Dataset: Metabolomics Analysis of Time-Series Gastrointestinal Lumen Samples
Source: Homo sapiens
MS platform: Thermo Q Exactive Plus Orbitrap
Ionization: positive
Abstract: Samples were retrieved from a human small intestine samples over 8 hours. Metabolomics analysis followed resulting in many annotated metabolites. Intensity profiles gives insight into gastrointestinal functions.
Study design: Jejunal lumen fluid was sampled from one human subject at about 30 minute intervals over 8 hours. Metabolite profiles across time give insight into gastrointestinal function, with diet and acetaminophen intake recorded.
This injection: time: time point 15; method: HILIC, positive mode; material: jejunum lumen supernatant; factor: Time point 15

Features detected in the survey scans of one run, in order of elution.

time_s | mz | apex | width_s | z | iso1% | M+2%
121 | 214.1439 | 3.2e5 | 3 | - | - | -
121 | 311.1610 | 3.1e5 | 8 | - | - | -
122 | 60.0447 | 7.3e5 | 3 | - | - | -
122 | 74.0966 | 1.9e6 | 2 | - | - | -
123 | 74.0966 | 2.1e6 | 2 | - | - | -
123 | 88.1123 | 8.2e5 | 5 | - | - | -
123 | 272.2338 | 3.4e5 | 5 | 1 | 18 | -
123 | 309.1564 | 2.5e5 | 3 | - | - | -
124 | 141.0007 | 2.5e6 | 61 | - | - | -
124 | 285.1815 | 2.9e5 | 10 | - | - | -
125 | 200.0922 | 2.4e5 | 4 | - | - | -
125 | 449.0757 | 6.5e5 | 5 | 1 | 21 | -
126 | 60.0447 | 7.8e5 | 5 | - | - | -
126 | 214.2532 | 2.1e6 | 2 | 1 | 16 | -
126 | 214.0298 | 3.6e5 | 3 | - | - | -
127 | 74.0966 | 2.0e6 | 4 | - | - | -
127 | 305.1503 | 5.0e5 | 4 | 1 | 21 | -
127 | 230.2483 | 6.4e5 | 2 | 1 | 18 | -
128 | 534.3652 | 3.5e5 | 4 | - | - | -
128 | 288.0545 | 2.7e5 | 7 | - | - | -
128 | 142.0866 | 3.9e5 | 5 | - | - | -
129 | 77.0387 | 1.5e6 | 2 | - | - | -
129 | 88.1123 | 8.0e5 | 2 | - | - | -
130 | 114.0916 | 4.4e5 | 30 | - | - | -
130 | 79.0214 | 3.8e5 | 12 | - | - | -
130 | 60.0447 | 7.9e5 | 3 | - | - | -
130 | 61.0400 | 5.3e5 | 6 | - | - | -
130 | 74.0966 | 2.0e6 | 2 | - | - | -
131 | 77.0387 | 1.4e6 | 2 | - | - | -
132 | 74.0966 | 1.9e6 | 3 | - | - | -
132 | 80.0496 | 2.4e5 | 8 | - | - | -
132 | 214.0354 | 4.0e5 | 5 | - | - | -
133 | 144.9825 | 1.8e6 | 11 | - | - | -
133 | 95.0493 | 3.9e5 | 10 | - | - | -
133 | 77.0387 | 1.5e6 | 5 | 1 | 9 | -
134 | 88.1123 | 8.8e5 | 6 | - | - | -
134 | 335.1245 | 4.3e5 | 5 | - | - | -
135 | 522.0747 | 3.8e5 | 9 | - | - | -
136 | 74.0966 | 1.9e6 | 8 | - | - | -
136 | 60.0447 | 8.5e5 | 10 | 1 | 7 | -
136 | 214.1503 | 3.9e5 | 4 | - | - | -
136 | 305.1503 | 3.6e5 | 5 | - | - | -
136 | 79.0214 | 3.5e5 | 28 | - | - | -
137 | 214.1022 | 9.1e5 | 25 | - | - | -
137 | 214.1090 | 2.6e5 | 16 | - | - | -
138 | 123.1000 | 1.1e6 | 11 | - | - | -
138 | 214.0314 | 6.0e5 | 8 | 1 | 13 | -
138 | 426.3222 | 4.0e5 | 6 | 1 | 31 | -
138 | 214.1440 | 3.3e5 | 3 | - | - | -
138 | 86.0602 | 3.0e5 | 2 | - | - | -
139 | 88.1122 | 8.7e5 | 6 | - | - | -
139 | 328.3218 | 7.3e5 | 3 | 1 | 20 | -
140 | 77.0387 | 1.4e6 | 2 | - | - | -
140 | 86.0602 | 1.0e6 | 4 | - | - | -
140 | 346.1980 | 8.7e5 | 22 | 1 | 16 | -
140 | 214.1474 | 6.0e5 | 30 | 1 | 5 | -
140 | 146.0815 | 5.5e5 | 4 | 1 | 13 | -
140 | 449.0756 | 4.8e5 | 5 | 1 | 23 | -
140 | 283.1294 | 3.9e5 | 12 | 1 | 13 | -
142 | 362.3060 | 9.0e5 | 3 | 1 | 24 | -
142 | 74.0965 | 1.8e6 | 2 | - | - | -
142 | 164.1438 | 4.1e5 | 3 | - | - | -
143 | 102.1281 | 1.2e6 | 3 | - | - | -
144 | 583.2562 | 1.4e6 | 11 | 1 | 35 | 8
144 | 226.1080 | 5.4e5 | 10 | - | - | -
144 | 214.1444 | 4.2e5 | 2 | - | - | -
144 | 396.1121 | 3.8e5 | 6 | - | - | -
144 | 74.0965 | 1.8e6 | 2 | - | - | -
144 | 180.1023 | 2.6e5 | 3 | - | - | -
145 | 160.0971 | 3.9e5 | 5 | - | - | -
145 | 102.1279 | 1.3e6 | 8 | - | - | -
145 | 135.1018 | 6.6e5 | 11 | 1 | 10 | -
146 | 88.1122 | 8.6e5 | 5 | - | - | -
146 | 198.1772 | 2.4e5 | 3 | - | - | -
147 | 77.0387 | 1.4e6 | 9 | 1 | 8 | -
147 | 188.1647 | 2.3e5 | 3 | - | - | -
147 | 74.0965 | 1.9e6 | 3 | - | - | -
148 | 370.3323 | 2.6e5 | 3 | - | - | -
148 | 232.0973 | 2.5e5 | 3 | - | - | -
148 | 74.0966 | 1.7e6 | 3 | - | - | -
148 | 192.1388 | 3.0e5 | 7 | 1 | 11 | -
149 | 198.1282 | 3.0e5 | 3 | - | - | -
149 | 88.1122 | 8.0e5 | 2 | - | - | -
149 | 101.0792 | 6.3e5 | 17 | - | - | -
149 | 230.1183 | 3.8e5 | 3 | - | - | -
149 | 181.0725 | 2.3e5 | 9 | - | - | -
150 | 360.1119 | 5.7e5 | 8 | - | - | -
150 | 141.0007 | 2.5e6 | 52 | 1 | 7 | -
150 | 77.0388 | 1.6e6 | 4 | - | - | -
150 | 168.0659 | 3.6e5 | 4 | - | - | -
151 | 74.0966 | 1.8e6 | 2 | - | - | -
151 | 334.2747 | 5.5e5 | 3 | 1 | 24 | -
151 | 262.1444 | 3.8e5 | 2 | - | - | -
151 | 242.1184 | 2.5e5 | 3 | - | - | -
151 | 301.1400 | 7.2e5 | 16 | 1 | 15 | -
152 | 144.9825 | 1.3e6 | 8 | - | - | -
152 | 60.0447 | 7.8e5 | 6 | 1 | 4 | -
153 | 74.0966 | 1.8e6 | 10 | - | - | -
153 | 150.1281 | 6.0e5 | 4 | 1 | 12 | 19
153 | 60.0447 | 8.3e5 | 1 | - | - | -
154 | 184.1336 | 1.5e6 | 3 | 1 | 11 | -
155 | 381.1452 | 1.4e6 | 7 | - | - | -
155 | 102.1279 | 1.3e6 | 1 | - | - | -
155 | 416.3167 | 5.3e5 | 6 | 1 | 24 | -
155 | 434.3273 | 5.1e5 | 6 | 1 | 25 | -
155 | 60.0447 | 8.0e5 | 5 | - | - | -
155 | 61.0399 | 5.7e5 | 34 | - | - | -
155 | 382.1490 | 3.1e5 | 8 | 1 | 8 | -
156 | 102.1279 | 1.4e6 | 6 | - | - | -
156 | 214.1507 | 3.8e5 | 4 | - | - | -
156 | 144.9825 | 1.4e6 | 14 | - | - | -
156 | 214.0319 | 6.2e5 | 4 | - | - | -
157 | 232.1338 | 3.5e5 | 6 | - | - | -
157 | 96.0445 | 2.8e5 | 1 | - | - | -
158 | 294.1707 | 4.3e5 | 3 | 1 | 17 | -
158 | 298.0976 | 3.5e5 | 4 | 1 | 18 | -
158 | 92.0371 | 2.8e5 | 5 | - | - | -
158 | 155.1546 | 2.7e5 | 3 | - | - | -
159 | 214.1472 | 5.9e5 | 18 | - | - | -
159 | 135.1018 | 7.7e5 | 21 | - | - | -
160 | 184.1125 | 6.5e5 | 3 | 1 | 16 | -
160 | 214.0316 | 5.6e5 | 2 | 1 | 11 | -
161 | 60.0447 | 7.9e5 | 1 | - | - | -
161 | 101.0793 | 6.1e5 | 5 | - | - | -
161 | 228.1021 | 2.9e5 | 3 | - | - | -
162 | 180.1023 | 5.4e5 | 4 | 1 | 13 | -
162 | 74.0965 | 1.9e6 | 2 | - | - | -
162 | 88.1123 | 8.7e5 | 3 | - | - | -
162 | 214.0355 | 4.6e5 | 3 | 1 | 9 | -
162 | 124.0872 | 4.2e5 | 51 | - | - | -
162 | 220.1334 | 2.9e5 | 3 | - | - | -
162 | 342.3013 | 2.6e5 | 3 | - | - | -
162 | 158.0816 | 2.4e5 | 5 | - | - | -
163 | 77.0387 | 1.5e6 | 10 | - | - | -
163 | 74.0966 | 1.8e6 | 7 | - | - | -
163 | 248.1287 | 6.0e5 | 3 | 1 | 16 | -
164 | 178.1231 | 1.2e6 | 7 | 1 | 11 | -
164 | 123.1000 | 8.1e5 | 6 | - | - | -
165 | 96.0447 | 2.2e6 | 1 | - | - | -
165 | 195.0657 | 6.2e5 | 10 | 1 | 18 | -
165 | 237.1393 | 2.4e5 | 3 | - | - | -
165 | 214.0304 | 4.0e5 | 1 | - | - | -
166 | 306.2435 | 3.0e5 | 3 | - | - | -
166 | 431.3852 | 6.4e5 | 70 | 1 | 27 | -
167 | 214.0330 | 5.1e5 | 5 | 1 | 14 | -
167 | 199.1081 | 2.8e5 | 6 | - | - | -
169 | 74.0966 | 1.9e6 | 5 | - | - | -
169 | 88.1122 | 8.6e5 | 3 | - | - | -
169 | 176.1074 | 1.4e6 | 4 | 1 | 12 | -
169 | 127.0505 | 4.2e5 | 9 | - | - | -
169 | 340.2602 | 2.6e5 | 9 | 1 | 27 | -
170 | 242.1505 | 5.6e5 | 15 | - | - | -
171 | 88.1123 | 8.0e5 | 4 | - | - | -
171 | 214.0291 | 2.6e5 | 5 | - | - | -
171 | 396.1927 | 3.9e5 | 4 | 1 | 29 | -
172 | 144.9825 | 1.3e6 | 11 | - | - | -
172 | 123.1000 | 8.0e5 | 6 | - | - | -
172 | 372.3481 | 5.8e5 | 4 | 1 | 23 | -
172 | 214.0357 | 4.1e5 | 5 | - | - | -
172 | 373.1167 | 2.6e5 | 4 | 1 | 15 | -
173 | 74.0966 | 1.7e6 | 3 | - | - | -
173 | 238.1463 | 3.9e5 | 2 | - | - | -
173 | 214.0299 | 3.7e5 | 2 | - | - | -
173 | 136.1124 | 9.7e5 | 10 | 1 | 10 | -
174 | 190.1230 | 8.1e5 | 5 | 1 | 13 | -
174 | 215.0703 | 3.5e5 | 4 | - | - | -
174 | 210.1150 | 5.1e5 | 4 | - | - | -
175 | 74.0966 | 1.7e6 | 2 | - | - | -
175 | 62.0434 | 1.2e6 | 2 | - | - | -
175 | 247.1083 | 5.1e5 | 6 | 1 | 10 | -
175 | 223.1233 | 3.0e5 | 4 | - | - | -
175 | 218.1181 | 6.8e5 | 5 | 1 | 19 | -
175 | 214.1439 | 2.7e5 | 3 | - | - | -
176 | 86.0602 | 4.1e5 | 6 | - | - | -
176 | 214.1509 | 2.6e5 | 4 | - | - | -
176 | 274.1227 | 2.3e6 | 5 | 1 | 14 | 5
176 | 62.0433 | 2.0e6 | 4 | - | - | -
176 | 338.3426 | 1.6e6 | 13 | 1 | 28 | 2
177 | 62.0369 | 1.4e6 | 4 | - | - | -
177 | 150.0587 | 3.8e5 | 6 | - | - | -
177 | 398.3750 | 3.4e5 | 8 | 1 | 27 | -
177 | 534.3471 | 1.7e6 | 11 | 1 | 33 | -
177 | 274.2748 | 4.8e5 | 4 | 1 | 11 | -
177 | 481.2992 | 3.3e5 | 7 | - | - | -
178 | 244.1339 | 2.5e6 | 5 | 1 | 17 | -
178 | 74.0966 | 1.9e6 | 4 | - | - | -
178 | 102.1280 | 1.3e6 | 13 | - | - | -
178 | 88.1122 | 9.8e5 | 6 | - | - | -
179 | 77.0388 | 1.3e6 | 9 | 1 | 12 | -
179 | 123.1000 | 8.4e5 | 7 | - | - | -
179 | 61.0427 | 3.1e5 | 3 | - | - | -
180 | 88.1123 | 8.3e5 | 6 | - | - | -
180 | 214.0349 | 4.6e5 | 5 | - | - | -
182 | 214.0307 | 4.8e5 | 2 | - | - | -
182 | 214.1447 | 4.3e5 | 3 | - | - | -
182 | 116.1436 | 2.3e5 | 49 | - | - | -
183 | 124.0872 | 3.9e5 | 9 | - | - | -
183 | 214.0343 | 5.9e5 | 2 | - | - | -
183 | 147.0443 | 4.2e5 | 17 | - | - | -
184 | 396.1927 | 4.6e5 | 6 | 1 | 27 | -
